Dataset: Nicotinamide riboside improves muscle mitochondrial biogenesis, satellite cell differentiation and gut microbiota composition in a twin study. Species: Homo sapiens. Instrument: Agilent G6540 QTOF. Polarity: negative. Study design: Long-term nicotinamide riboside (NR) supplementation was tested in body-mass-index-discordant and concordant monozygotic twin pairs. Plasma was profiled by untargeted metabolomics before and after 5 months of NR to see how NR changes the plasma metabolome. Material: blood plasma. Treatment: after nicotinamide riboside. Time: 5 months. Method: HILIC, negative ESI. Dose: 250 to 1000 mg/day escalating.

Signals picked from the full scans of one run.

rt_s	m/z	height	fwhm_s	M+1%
663	656.997	1.0e3	8	-
663	633.001	1.0e3	17	-
663	677.007	1.0e3	8	-
663	867.002	9.3e2	12	-
663	247.000	9.2e2	6	-
664	588.994	1.3e3	6	-
664	698.999	1.0e3	10	-
664	785.000	9.5e2	23	-
664	743.002	9.5e2	21	-
664	286.988	9.5e2	9	-
664	799.011	8.9e2	13	-
664	907.005	8.7e2	25	-
664	282.998	8.4e2	21	-
664	611.002	1.1e3	18	-
664	228.992	1.1e3	13	-
664	562.999	1.1e3	17	-
664	336.989	1.0e3	4	-
664	352.989	9.9e2	7	-
664	411.003	9.5e2	5	-
664	749.002	9.4e2	18	-
664	654.997	8.4e2	7	-
664	915.011	8.3e2	14	-
665	402.995	1.1e3	24	-
665	556.996	1.0e3	17	-
665	751.003	9.6e2	17	-
665	673.000	9.5e2	28	-
665	1037.005	8.1e2	7	-
665	334.991	1.1e3	35	-
665	608.992	1.1e3	7	-
665	316.988	1.1e3	18	-
665	735.003	1.1e3	31	-
665	676.998	1.1e3	13	-
665	507.001	1.0e3	17	-
665	745.001	9.4e2	5	-
665	724.997	8.7e2	24	-
665	767.003	8.6e2	15	-
665	843.002	8.6e2	7	-
665	929.009	8.2e2	31	-
666	498.999	1.3e3	25	-
666	622.996	1.2e3	18	-
